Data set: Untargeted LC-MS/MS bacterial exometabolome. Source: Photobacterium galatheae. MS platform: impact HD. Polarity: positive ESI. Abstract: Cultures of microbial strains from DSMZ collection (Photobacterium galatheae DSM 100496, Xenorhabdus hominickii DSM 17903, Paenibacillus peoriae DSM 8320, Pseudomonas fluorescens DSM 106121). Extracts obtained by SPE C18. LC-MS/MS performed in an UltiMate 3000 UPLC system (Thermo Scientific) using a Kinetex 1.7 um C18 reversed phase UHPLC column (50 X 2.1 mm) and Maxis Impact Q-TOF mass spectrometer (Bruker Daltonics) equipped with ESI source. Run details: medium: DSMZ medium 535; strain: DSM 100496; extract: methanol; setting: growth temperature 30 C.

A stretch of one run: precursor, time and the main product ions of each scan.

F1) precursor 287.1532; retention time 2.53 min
{"msms": [[70.0129, 89], [84.0320, 26], [86.0475, 33], [95.0157, 17], [105.0251, 16], [110.0287, 65], [112.0438, 43], [116.0299, 56], [120.0412, 37], [128.0429, 21], [128.0692, 17], [129.0627, 30], [130.0258, 23], [130.0565, 26], [135.0305, 18], [144.0442, 20], [146.0605, 18], [153.1037, 26], [156.0414, 29], [158.0597, 24], [159.0586, 36], [160.0609, 19], [163.0302, 16], [171.0580, 29], [174.0554, 43], [175.0874, 47], [181.1034, 46], [182.0880, 40], [186.0722, 40], [214.0724, 100], [215.0738, 20], [227.1160, 23], [228.0996, 50], [260.0827, 27], [285.0785, 81], [287.1536, 98]]}

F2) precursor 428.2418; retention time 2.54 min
{"msms": [[70.0127, 15], [83.9966, 8], [84.0326, 9], [86.0484, 28], [98.0516, 12], [110.0292, 12], [116.0296, 31], [120.0407, 8], [129.0648, 13], [133.0228, 11], [136.0253, 19], [141.1014, 15], [144.0444, 16], [150.0424, 88], [153.0681, 11], [155.0838, 41], [156.0434, 13], [162.0088, 8], [169.1015, 46], [171.0602, 13], [171.0788, 11], [183.0820, 13], [197.1005, 100], [198.1037, 10], [199.0795, 14], [205.0568, 8], [211.1190, 9], [217.0922, 8], [220.1192, 7], [225.0987, 7], [235.1332, 16], [252.1474, 10], [264.1042, 13], [295.0970, 9], [324.1593, 9], [410.1950, 7]]}

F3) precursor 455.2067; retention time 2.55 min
{"msms": [[70.0129, 18], [72.0293, 4], [83.9961, 20], [84.0326, 3], [86.0492, 4], [102.0105, 26], [110.0304, 2], [116.0296, 4], [118.0453, 15], [129.0634, 6], [136.0388, 5], [155.0847, 2], [156.0440, 2], [181.0670, 100], [182.0700, 12], [183.0829, 50], [183.1192, 3], [184.0866, 7], [191.0538, 5], [197.1377, 2], [199.0798, 3], [201.0958, 3], [207.0740, 2], [209.0659, 48], [210.0684, 7], [211.0808, 5], [227.0786, 5], [229.0945, 48], [229.1297, 2], [230.0969, 6], [247.1051, 3], [292.1152, 2], [310.1241, 3], [338.1201, 13], [339.1250, 3], [344.1665, 2]]}

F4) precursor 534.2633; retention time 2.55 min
{"msms": [[86.0486, 3], [110.0285, 8], [116.0298, 7], [129.0637, 2], [141.0292, 3], [156.0442, 2], [176.0504, 3], [181.0681, 2], [183.0827, 2], [215.0676, 5], [221.0786, 15], [222.0821, 2], [229.0945, 3], [229.1312, 2], [232.0932, 2], [233.0800, 2], [249.0761, 47], [250.0787, 6], [260.0927, 3], [263.0766, 2], [278.1057, 39], [279.1088, 5], [291.0741, 11], [292.0756, 2], [306.1031, 100], [307.1068, 17], [308.1078, 2], [320.1461, 2], [373.1871, 5], [391.1985, 28], [392.2010, 8], [401.1842, 2], [419.1952, 36], [420.1988, 10], [516.2528, 2], [534.2640, 9]]}

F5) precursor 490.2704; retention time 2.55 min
{"msms": [[70.0121, 5], [84.0322, 6], [86.0490, 7], [110.0284, 6], [116.0294, 15], [129.0644, 5], [136.0383, 6], [150.0562, 16], [156.0438, 6], [164.0743, 9], [180.0717, 11], [182.0883, 7], [185.1355, 5], [198.0846, 20], [212.1017, 32], [213.1041, 7], [216.0976, 100], [217.1008, 12], [229.1301, 7], [230.1144, 23], [234.1105, 30], [263.1550, 66], [264.1579, 12], [265.1707, 8], [291.1529, 27], [293.1686, 14], [307.1485, 6], [311.1807, 40], [312.1836, 8], [321.1661, 6], [329.1936, 13], [339.1792, 8], [406.2231, 16], [407.2264, 5], [436.2397, 5], [454.2498, 6]]}

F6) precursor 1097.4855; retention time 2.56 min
{"msms": [[216.0726, 13], [229.0943, 15], [229.1307, 60], [244.0710, 17], [247.1068, 13], [258.0866, 15], [327.1519, 22], [338.1184, 13], [339.1880, 18], [340.1736, 18], [355.1126, 20], [357.2012, 48], [369.1298, 40], [372.1393, 22], [373.1230, 21], [455.2071, 34], [484.1602, 30], [486.2510, 18], [501.1895, 70], [502.1928, 15], [584.2324, 13], [594.2146, 14], [595.2007, 17], [612.2260, 100], [613.2264, 32], [629.2516, 23], [642.3132, 16], [724.2507, 16], [740.2867, 13], [741.2726, 93], [742.2740, 35], [758.2978, 30], [851.3216, 17], [869.3344, 87], [870.3367, 37], [1097.4873, 13]]}

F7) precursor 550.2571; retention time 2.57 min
{"msms": [[70.0131, 25], [83.9961, 29], [86.0479, 15], [101.0268, 23], [102.0105, 18], [110.0283, 18], [116.0289, 21], [129.0268, 20], [129.0632, 13], [133.0221, 14], [147.0406, 18], [167.0492, 16], [181.0672, 16], [195.0482, 18], [209.0655, 13], [212.0764, 30], [213.0602, 29], [229.0947, 15], [229.1308, 100], [230.0922, 14], [235.0590, 40], [240.0748, 15], [241.0591, 35], [244.0699, 36], [244.1072, 14], [258.0894, 12], [280.0992, 16], [294.1020, 16], [304.0863, 34], [322.0995, 53], [327.1534, 23], [355.1129, 18], [369.1282, 20], [407.1941, 21], [435.1909, 19], [550.2598, 12]]}

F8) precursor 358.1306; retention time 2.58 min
{"msms": [[70.0132, 13], [83.9960, 10], [84.0321, 1], [86.0488, 5], [94.0202, 2], [100.0308, 2], [102.0109, 2], [103.0097, 1], [104.0090, 9], [110.0300, 3], [116.0294, 65], [117.0327, 3], [120.0406, 3], [122.0199, 7], [127.0486, 1], [129.0642, 3], [130.0137, 1], [139.0502, 5], [155.0823, 1], [156.0442, 2], [156.1044, 1], [158.0843, 4], [167.0497, 100], [168.0529, 7], [180.0831, 5], [181.1035, 4], [183.0817, 1], [195.0480, 4], [197.1013, 2], [201.0965, 2], [215.0578, 4], [215.1141, 3], [226.0939, 3], [229.0990, 1], [247.0900, 3], [263.1193, 4]]}

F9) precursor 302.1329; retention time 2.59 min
{"msms": [[70.0134, 38], [84.0325, 11], [86.0490, 15], [98.0520, 3], [110.0288, 11], [114.0134, 12], [116.0286, 13], [118.0246, 3], [120.0403, 10], [125.0318, 9], [127.0819, 4], [129.0643, 7], [130.0262, 16], [130.0461, 7], [131.0320, 3], [132.0422, 38], [133.0448, 3], [141.0660, 6], [142.0286, 8], [144.0449, 11], [144.0666, 5], [145.0463, 4], [146.0249, 18], [159.0585, 100], [160.0426, 4], [160.0622, 12], [170.0294, 24], [171.0379, 4], [172.0433, 4], [178.1040, 5], [186.0744, 4], [187.0749, 3], [188.0417, 43], [189.0449, 5], [205.0693, 5], [214.0704, 6]]}

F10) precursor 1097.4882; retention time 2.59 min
{"msms": [[229.0936, 19], [229.1310, 63], [245.0889, 14], [247.1059, 16], [258.0877, 24], [327.1525, 18], [339.1880, 27], [340.1712, 22], [355.1118, 20], [357.2005, 58], [369.1299, 64], [372.1384, 23], [373.1262, 18], [386.1564, 16], [455.2048, 37], [483.1793, 29], [484.1608, 34], [486.2494, 19], [501.1926, 69], [594.2194, 19], [611.2411, 32], [612.2260, 99], [613.2274, 27], [629.2535, 30], [642.3054, 22], [723.2590, 24], [740.2888, 52], [741.2740, 100], [742.2751, 34], [758.3051, 25], [851.3199, 19], [852.3176, 18], [868.3492, 31], [869.3397, 80], [870.3349, 29], [1097.4813, 15]]}

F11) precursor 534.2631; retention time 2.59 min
{"msms": [[84.0331, 6], [86.0486, 10], [110.0284, 11], [116.0291, 13], [120.0405, 7], [129.0638, 9], [136.0379, 5], [147.0395, 5], [156.0418, 6], [166.0538, 4], [181.0672, 4], [201.0962, 8], [213.0976, 4], [221.0786, 21], [229.0929, 9], [229.1303, 5], [244.1056, 5], [249.0759, 53], [250.0792, 7], [260.0928, 5], [261.1024, 10], [278.1055, 25], [279.1114, 4], [291.0746, 4], [296.0962, 8], [306.1032, 100], [307.1063, 13], [312.1374, 5], [315.1556, 10], [373.1873, 4], [391.1988, 37], [392.2012, 8], [419.1957, 28], [420.1969, 5], [532.2438, 5], [534.2652, 7]]}

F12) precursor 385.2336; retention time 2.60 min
{"msms": [[70.0128, 36], [83.9947, 9], [84.0319, 10], [86.0488, 21], [110.0285, 14], [116.0293, 20], [120.0408, 30], [124.0101, 14], [127.0477, 52], [129.0642, 17], [130.0109, 7], [130.0488, 15], [136.0380, 12], [143.0827, 8], [145.9871, 5], [151.0512, 7], [155.0476, 54], [156.0444, 9], [166.0550, 7], [167.0498, 6], [169.1022, 10], [173.0620, 6], [195.1197, 8], [197.0999, 5], [211.0615, 6], [214.0364, 23], [215.1133, 100], [216.1158, 12], [221.0777, 44], [226.0370, 11], [231.0907, 6], [249.0770, 25], [272.1406, 27], [274.1008, 7], [280.0996, 7], [298.0680, 7]]}

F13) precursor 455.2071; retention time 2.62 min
{"msms": [[70.0128, 51], [72.0297, 16], [83.9960, 31], [84.0325, 17], [86.0483, 31], [102.0105, 25], [110.0284, 28], [116.0298, 24], [118.0446, 13], [120.0401, 33], [128.0686, 12], [129.0646, 22], [130.0110, 13], [156.0420, 15], [166.0548, 13], [169.1013, 14], [181.0674, 100], [182.0710, 12], [183.0837, 59], [183.1197, 12], [197.1006, 10], [198.0968, 11], [199.0800, 14], [209.0652, 52], [210.0704, 13], [213.0988, 15], [215.1122, 13], [226.0943, 22], [227.0801, 26], [229.0945, 40], [229.1336, 16], [243.1121, 11], [277.1002, 14], [294.1360, 11], [338.1229, 12], [357.2033, 13]]}

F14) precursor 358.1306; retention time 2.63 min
{"msms": [[70.0130, 30], [83.9967, 18], [84.0326, 13], [86.0484, 34], [100.0305, 10], [104.0106, 9], [110.0287, 22], [116.0297, 100], [120.0396, 75], [121.0441, 9], [129.0632, 25], [130.0112, 9], [130.0466, 7], [136.0387, 8], [139.0514, 12], [152.0459, 7], [156.0460, 8], [156.1048, 19], [157.0640, 8], [166.0541, 21], [167.0498, 93], [168.0514, 12], [180.0818, 8], [181.1033, 11], [183.0828, 7], [197.0760, 11], [201.0965, 9], [215.0579, 7], [217.1055, 9], [227.0596, 6], [231.0882, 12], [240.0308, 9], [243.0054, 7], [247.0889, 7], [263.1201, 7], [340.0737, 8]]}

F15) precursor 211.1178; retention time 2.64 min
{"msms": [[70.0129, 27], [71.0163, 2], [86.0487, 24], [87.0532, 1], [97.0202, 1], [98.0153, 13], [110.0187, 2], [111.9841, 3], [113.0290, 1], [114.0132, 1], [114.0500, 13], [126.0396, 4], [127.0471, 4], [137.0335, 4], [138.0908, 36], [139.0944, 2], [153.0312, 14], [154.0395, 100], [155.0443, 10], [155.1201, 14], [156.1213, 1], [157.9985, 1], [166.0907, 4], [183.1198, 27], [184.1233, 2], [194.0889, 5], [211.1183, 40]]}

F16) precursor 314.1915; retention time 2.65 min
{"msms": [[69.0174, 3], [70.0121, 3], [72.0291, 5], [84.0334, 3], [86.0483, 9], [95.0382, 1], [97.9778, 2], [98.0514, 17], [99.0547, 2], [104.9896, 2], [110.0292, 2], [110.0539, 1], [112.0696, 39], [113.0741, 2], [116.0290, 7], [118.0456, 3], [120.0395, 2], [126.0521, 2], [129.0644, 1], [141.1030, 10], [144.0083, 4], [144.0648, 1], [149.0246, 7], [155.0504, 1], [155.0839, 100], [156.0871, 8], [160.0009, 1], [169.0655, 4], [169.1015, 18], [170.1062, 2], [183.0846, 1], [197.0995, 7], [201.0958, 59], [202.0997, 5], [291.1123, 1], [314.1927, 2]]}

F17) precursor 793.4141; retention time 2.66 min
{"msms": [[70.0129, 9], [116.0293, 5], [129.0637, 5], [173.0604, 5], [183.1198, 21], [211.1163, 6], [213.0972, 4], [229.1313, 72], [230.1342, 9], [244.1058, 9], [266.0941, 50], [267.0991, 6], [274.0735, 5], [284.1072, 7], [294.1284, 9], [312.1384, 11], [314.1561, 5], [322.1244, 16], [340.1385, 6], [341.1672, 4], [351.1902, 100], [352.1922, 21], [358.1470, 5], [379.1879, 16], [380.1904, 5], [392.2077, 7], [393.2110, 6], [397.1983, 70], [398.2029, 15], [415.2098, 45], [416.2127, 11], [419.1830, 10], [573.3146, 5], [736.3608, 6], [790.3760, 5], [791.3819, 6]]}

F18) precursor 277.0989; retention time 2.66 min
{"msms": [[70.0129, 4], [83.9959, 18], [84.0329, 4], [86.0484, 4], [91.0077, 5], [98.9304, 4], [103.0106, 5], [105.0265, 4], [107.0056, 9], [108.0102, 2], [110.0278, 3], [116.0295, 5], [116.9459, 4], [119.0072, 3], [120.0403, 100], [121.0431, 8], [128.0315, 2], [129.0635, 3], [130.0259, 4], [131.0105, 3], [136.0385, 11], [140.0459, 2], [148.0779, 2], [149.0259, 2], [152.0486, 3], [158.0287, 2], [166.0543, 15], [167.0555, 2], [186.0607, 4], [197.0756, 5], [204.1125, 2], [231.0873, 3], [241.0948, 6], [242.1026, 6], [257.1268, 4], [275.1386, 4]]}

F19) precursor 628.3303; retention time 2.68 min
{"msms": [[70.0129, 5], [127.0477, 5], [132.0643, 3], [141.0662, 2], [155.0473, 22], [156.0485, 2], [159.0423, 2], [169.0652, 4], [186.0943, 23], [187.0419, 8], [187.0972, 3], [192.0732, 1], [197.1008, 4], [214.0927, 5], [217.0936, 2], [229.1306, 1], [243.1112, 13], [244.1090, 4], [245.0915, 2], [256.1079, 8], [261.1244, 5], [284.1059, 44], [285.1089, 8], [300.1376, 2], [302.1178, 6], [311.1550, 1], [318.1506, 7], [369.1995, 3], [397.1981, 5], [398.2024, 2], [415.2098, 100], [416.2130, 23], [417.2141, 3], [497.2303, 1], [514.2851, 2], [628.3294, 3]]}

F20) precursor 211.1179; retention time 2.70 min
{"msms": [[67.9967, 2], [70.0131, 70], [71.0154, 3], [71.9930, 16], [86.0486, 16], [94.0191, 1], [96.0360, 3], [98.0146, 23], [109.0339, 1], [110.0172, 6], [111.9840, 3], [113.0285, 1], [114.0497, 56], [115.0526, 3], [119.0197, 2], [125.0325, 2], [126.0396, 4], [126.0886, 2], [127.0475, 8], [137.0339, 3], [138.0908, 62], [139.0943, 5], [152.0345, 1], [153.0312, 15], [154.0394, 100], [155.0440, 7], [155.1198, 15], [157.9992, 1], [166.0901, 14], [183.1196, 34], [184.1219, 4], [193.1070, 2], [194.0900, 9], [195.0629, 2], [209.1040, 1], [211.1182, 94]]}

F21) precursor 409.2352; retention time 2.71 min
{"msms": [[70.0132, 2], [83.0115, 10], [98.9307, 3], [110.0288, 1], [116.9445, 1], [120.0395, 1], [129.0632, 1], [139.0861, 100], [140.0896, 11], [167.0858, 33], [168.0894, 4], [195.0848, 24], [196.0875, 3], [211.1174, 2], [213.0982, 2], [215.1130, 6], [327.1085, 5], [343.0829, 1], [345.1198, 8], [346.1237, 1]]}

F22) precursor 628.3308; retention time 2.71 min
{"msms": [[70.0131, 5], [86.0483, 1], [102.0112, 1], [127.0472, 4], [129.0636, 1], [132.0640, 3], [141.0661, 2], [155.0473, 22], [156.0493, 1], [159.0429, 2], [169.0668, 2], [186.0943, 11], [187.0420, 9], [187.0788, 3], [197.1008, 5], [211.1176, 2], [214.0932, 3], [217.0933, 3], [243.1115, 13], [244.1121, 3], [245.0931, 1], [256.1086, 8], [261.1234, 6], [284.1057, 45], [285.1096, 6], [300.1378, 3], [302.1183, 7], [312.1757, 1], [318.1505, 7], [369.2012, 3], [397.1982, 5], [411.2521, 2], [415.2100, 100], [416.2130, 20], [417.2150, 3], [628.3290, 2]]}

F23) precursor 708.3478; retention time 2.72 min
{"msms": [[70.0133, 4], [116.0293, 15], [120.0407, 8], [129.0639, 9], [188.0627, 12], [206.0755, 5], [221.1028, 7], [222.1004, 5], [233.1050, 46], [234.1090, 7], [240.1116, 27], [241.1151, 4], [249.1029, 8], [251.1176, 16], [261.1026, 57], [262.1048, 10], [263.1183, 33], [264.1219, 4], [269.1302, 14], [279.1153, 33], [280.1186, 6], [287.1425, 8], [297.1273, 10], [305.1531, 4], [315.1414, 7], [359.1959, 9], [369.1808, 20], [370.1797, 4], [376.1763, 71], [377.1793, 18], [387.1917, 69], [388.1952, 14], [502.2619, 100], [503.2644, 25], [539.2468, 4], [654.3170, 6]]}

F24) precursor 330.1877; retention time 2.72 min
{"msms": [[69.0170, 5], [70.0131, 47], [72.0287, 5], [83.9960, 5], [84.0341, 6], [86.0485, 42], [104.9901, 10], [105.0261, 8], [110.0293, 10], [112.0444, 4], [116.0295, 8], [118.0456, 12], [120.0403, 86], [121.0425, 5], [127.0471, 4], [128.0682, 100], [129.0671, 11], [136.0390, 6], [139.0851, 4], [149.0243, 31], [157.0413, 4], [157.0995, 12], [165.0714, 4], [167.0877, 5], [169.1031, 9], [171.0821, 11], [173.0958, 5], [185.0985, 9], [188.0391, 4], [191.0416, 6], [197.0741, 4], [213.0976, 4], [217.1042, 14], [237.1004, 7], [275.0708, 6], [282.1035, 4]]}

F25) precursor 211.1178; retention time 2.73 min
{"msms": [[70.0131, 55], [71.0161, 3], [71.9927, 10], [82.0174, 2], [86.0488, 19], [96.0360, 2], [98.0149, 41], [99.0188, 1], [99.0479, 1], [109.0435, 1], [110.0175, 3], [111.9854, 3], [114.0497, 38], [115.0527, 2], [119.0192, 2], [124.0383, 1], [125.0296, 2], [126.0405, 3], [126.0892, 2], [127.0481, 8], [137.0343, 4], [138.0908, 67], [139.0929, 6], [153.0307, 16], [154.0395, 91], [155.0440, 7], [155.1202, 15], [156.1224, 1], [165.1099, 1], [166.0909, 9], [167.1232, 3], [183.1198, 42], [184.1224, 4], [194.0898, 9], [209.1025, 2], [211.1183, 100]]}

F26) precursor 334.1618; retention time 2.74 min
{"msms": [[70.0130, 52], [83.9964, 5], [84.0331, 4], [86.0491, 10], [103.0103, 5], [104.0088, 3], [104.9898, 9], [105.0265, 4], [110.0291, 8], [116.0300, 9], [119.0324, 3], [120.0403, 100], [121.0444, 7], [130.0277, 9], [132.0429, 4], [141.0662, 3], [144.0455, 3], [146.0241, 9], [149.0247, 26], [150.0308, 3], [154.0306, 4], [157.0418, 4], [159.0586, 6], [170.0288, 6], [175.0562, 4], [188.0436, 17], [189.0454, 5], [202.0164, 3], [211.1199, 3], [217.1083, 29], [218.1128, 9], [237.1009, 21], [270.1056, 5], [275.0727, 8], [293.1083, 3], [306.1524, 5]]}

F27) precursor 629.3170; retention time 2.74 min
{"msms": [[70.0132, 6], [86.0492, 4], [116.0296, 8], [127.0481, 4], [130.0264, 7], [132.0432, 3], [132.0635, 3], [155.0475, 26], [159.0443, 3], [186.0944, 6], [187.0430, 10], [187.0787, 6], [188.0416, 12], [197.1000, 7], [201.0962, 3], [205.0708, 10], [217.0959, 3], [243.1116, 14], [244.1121, 3], [256.1080, 9], [261.1231, 5], [270.1038, 13], [284.1060, 50], [285.1091, 8], [302.1185, 8], [314.1918, 3], [316.1141, 22], [317.1173, 4], [318.1511, 7], [369.2021, 3], [397.1990, 5], [415.2107, 100], [416.2134, 22], [417.2143, 4], [419.1826, 10], [420.1854, 3]]}

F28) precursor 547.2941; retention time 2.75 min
{"msms": [[70.0129, 5], [86.0486, 4], [116.0296, 4], [127.0473, 7], [128.0681, 12], [139.0860, 5], [155.0476, 15], [167.0858, 6], [169.1013, 4], [185.0993, 6], [195.0850, 15], [212.1036, 3], [213.0977, 15], [215.1136, 100], [216.1170, 12], [217.1125, 3], [221.1046, 3], [230.1150, 9], [248.1279, 3], [249.1020, 3], [261.1042, 3], [269.1309, 6], [272.1416, 29], [273.1427, 4], [279.1151, 3], [297.1278, 7], [310.1613, 3], [314.1555, 6], [334.1618, 5], [350.1585, 6], [385.2347, 5], [409.2356, 3], [427.2466, 6], [463.2497, 5], [493.2609, 5], [511.2739, 4]]}

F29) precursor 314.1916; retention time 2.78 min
{"msms": [[69.0175, 3], [70.0128, 3], [72.0291, 3], [83.9970, 3], [84.0327, 2], [86.0486, 39], [98.0513, 15], [112.0700, 35], [113.0740, 2], [118.0444, 3], [129.0629, 2], [130.0266, 12], [132.0434, 6], [132.0635, 18], [141.1022, 8], [144.0448, 4], [144.0654, 3], [146.0241, 14], [149.0240, 3], [155.0841, 100], [156.0865, 10], [157.1005, 13], [159.0587, 10], [169.1021, 17], [170.0287, 4], [184.0468, 2], [185.1006, 2], [188.0420, 30], [189.0440, 2], [197.1004, 5], [201.0962, 53], [202.1001, 5], [203.1122, 8], [211.1173, 3], [225.0767, 3], [270.1043, 2]]}

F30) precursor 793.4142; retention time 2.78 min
{"msms": [[70.0131, 3], [86.0488, 6], [116.0294, 100], [117.0326, 6], [201.0963, 2], [203.0763, 6], [213.0974, 1], [215.1139, 1], [217.0930, 1], [229.0933, 1], [229.1311, 10], [230.0891, 1], [230.1326, 1], [240.1102, 1], [244.1067, 2], [254.1291, 9], [263.1187, 2], [282.1266, 7], [314.1552, 4], [351.1924, 1], [366.1548, 2], [379.1853, 3], [383.1826, 1], [387.1901, 1], [390.2054, 5], [397.1984, 48], [398.2018, 10], [399.2035, 1], [407.1899, 1], [411.1783, 6], [412.1782, 1], [415.2076, 1], [459.1799, 2], [502.2648, 3], [574.2495, 2], [791.3984, 1]]}

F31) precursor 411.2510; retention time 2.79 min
{"msms": [[70.0130, 14], [86.0484, 2], [98.0514, 9], [112.0703, 15], [113.0293, 5], [113.0734, 1], [116.0286, 2], [127.0469, 2], [139.0867, 6], [141.0300, 1], [141.1023, 14], [142.1069, 1], [153.0679, 100], [154.0712, 9], [155.0473, 2], [167.0859, 2], [169.1020, 55], [170.1053, 6], [181.0672, 29], [182.0699, 3], [195.0861, 1], [195.1208, 1], [197.1008, 38], [198.1039, 4], [199.0806, 3], [213.0978, 2], [215.1138, 77], [216.1166, 9], [241.1322, 1], [252.1503, 2], [255.1140, 2], [280.1475, 2], [298.1595, 43], [299.1628, 7], [340.2109, 1], [411.2526, 2]]}

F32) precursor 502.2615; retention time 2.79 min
{"msms": [[70.0130, 3], [83.9967, 2], [84.0324, 12], [116.0295, 46], [117.0322, 3], [120.0404, 43], [121.0438, 5], [129.0636, 100], [130.0667, 7], [139.0501, 7], [186.0981, 5], [195.0848, 4], [222.0991, 28], [223.1011, 4], [231.1260, 10], [232.1281, 2], [240.1117, 86], [241.1143, 14], [242.1173, 2], [258.1388, 5], [263.1186, 36], [264.1222, 6], [304.1493, 22], [305.1533, 4], [309.1746, 1], [342.1678, 3], [359.1958, 29], [360.1990, 7], [369.1809, 43], [370.1829, 11], [371.1854, 1], [387.1924, 77], [388.1957, 20], [389.1958, 2], [405.2049, 2], [502.2620, 12]]}

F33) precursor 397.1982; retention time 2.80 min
{"msms": [[70.0131, 11], [83.9963, 3], [86.0487, 30], [87.0518, 2], [110.0287, 2], [113.0293, 2], [116.0293, 100], [117.0328, 7], [120.0399, 1], [141.0295, 7], [143.0820, 3], [156.1036, 2], [169.0289, 10], [170.0312, 1], [201.0964, 2], [213.0980, 1], [229.1308, 3], [233.1169, 1], [254.1280, 3]]}

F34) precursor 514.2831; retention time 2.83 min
{"msms": [[70.0130, 7], [72.0292, 4], [86.0488, 1], [116.0300, 1], [159.0432, 14], [160.0471, 1], [169.1019, 1], [183.1198, 4], [187.0421, 13], [188.0457, 1], [197.1014, 1], [229.1310, 100], [230.1342, 14], [231.1376, 2], [241.0955, 2], [258.1243, 1], [286.1223, 2], [328.2085, 2]]}

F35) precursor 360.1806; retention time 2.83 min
{"msms": [[70.0131, 45], [71.0171, 3], [73.9725, 3], [86.0485, 49], [87.0520, 4], [98.0509, 2], [103.0105, 2], [110.0281, 2], [110.0533, 1], [116.0297, 46], [117.0325, 2], [120.0404, 73], [121.0442, 6], [128.0688, 2], [132.0639, 5], [133.0236, 3], [138.0536, 2], [142.0508, 3], [144.0659, 4], [148.0412, 4], [155.0842, 18], [169.0446, 2], [170.0292, 2], [183.0834, 6], [184.0671, 5], [197.1011, 2], [201.0965, 71], [202.0995, 5], [213.1009, 2], [217.1085, 100], [218.1115, 12], [229.0964, 2], [245.1068, 11], [263.1189, 17], [264.1222, 3], [317.0448, 3]]}

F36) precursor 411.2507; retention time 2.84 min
{"msms": [[70.0134, 17], [86.0483, 3], [98.0514, 11], [110.0286, 3], [112.0704, 14], [113.0296, 5], [116.0299, 6], [120.0404, 3], [126.0516, 2], [127.0478, 3], [139.0856, 4], [141.1025, 14], [153.0680, 100], [154.0516, 3], [154.0714, 9], [155.0482, 2], [158.0835, 2], [167.0859, 2], [169.1018, 50], [170.1056, 7], [174.0459, 3], [181.0676, 29], [182.0697, 4], [195.1209, 3], [197.1008, 41], [198.1041, 4], [199.0800, 3], [213.0981, 9], [215.1138, 67], [216.1168, 8], [244.1426, 2], [245.1061, 2], [280.1472, 2], [298.1597, 47], [299.1619, 5], [411.2541, 2]]}

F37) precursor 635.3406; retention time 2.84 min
{"msms": [[70.0130, 7], [86.0487, 6], [116.0295, 3], [120.0407, 10], [126.0152, 3], [145.9918, 2], [181.0675, 3], [183.1196, 3], [189.0592, 3], [191.0196, 3], [195.0856, 4], [209.0666, 3], [211.1180, 5], [217.0935, 37], [218.0967, 4], [221.1037, 3], [229.1308, 3], [249.1015, 3], [270.1259, 4], [294.1636, 4], [296.1435, 7], [304.1170, 3], [314.1558, 100], [315.1591, 17], [316.1595, 2], [318.1295, 5], [391.2243, 5], [419.2203, 6], [427.2475, 5], [508.1827, 3], [526.1947, 3], [554.1913, 3], [611.2861, 3], [617.3286, 3], [621.2717, 3], [632.3061, 2]]}

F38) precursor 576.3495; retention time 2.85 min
{"msms": [[70.0131, 5], [86.0484, 3], [110.0289, 35], [111.0322, 2], [116.0295, 14], [120.0407, 1], [138.0294, 8], [178.1036, 18], [179.1064, 2], [183.1197, 57], [184.1230, 7], [206.1016, 5], [211.1183, 65], [212.1215, 9], [223.1310, 100], [224.1342, 14], [229.1309, 11], [230.1345, 2], [234.1004, 1], [251.1292, 60], [252.1319, 9], [324.2133, 4], [326.1933, 35], [327.1967, 6], [330.1783, 2], [433.2845, 3], [439.2845, 5], [440.2873, 2], [461.2815, 13], [462.2844, 4], [576.3499, 20]]}

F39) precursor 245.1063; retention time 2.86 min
{"msms": [[70.0131, 12], [71.0155, 1], [84.0312, 1], [91.0081, 1], [98.0148, 8], [103.0101, 6], [105.0241, 2], [111.9843, 3], [120.0403, 53], [121.0438, 3], [125.0330, 3], [126.0408, 3], [131.0116, 3], [137.0328, 3], [144.0428, 1], [148.0396, 5], [153.0311, 13], [154.0396, 100], [155.0429, 7], [157.9983, 1], [159.0570, 1], [160.0786, 3], [170.0654, 2], [172.0804, 16], [173.0832, 1], [200.0789, 2], [217.1089, 7], [228.0774, 1], [245.1074, 8]]}

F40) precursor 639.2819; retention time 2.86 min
{"msms": [[70.0126, 24], [86.0487, 43], [116.0295, 25], [120.0404, 76], [181.0676, 29], [183.1190, 38], [191.0193, 24], [211.1180, 39], [212.0765, 26], [213.0613, 32], [217.0941, 44], [221.1035, 25], [229.1309, 34], [270.1263, 29], [281.1061, 23], [282.0903, 41], [294.1640, 44], [299.1179, 45], [300.1040, 68], [314.1553, 88], [315.1583, 73], [318.1288, 36], [367.1870, 31], [384.2130, 23], [385.1980, 42], [394.1996, 31], [395.1836, 72], [412.2098, 57], [413.1961, 100], [498.2888, 41], [508.2725, 29], [525.3010, 32], [526.2853, 52], [527.2844, 26], [528.2654, 79], [639.2818, 52]]}
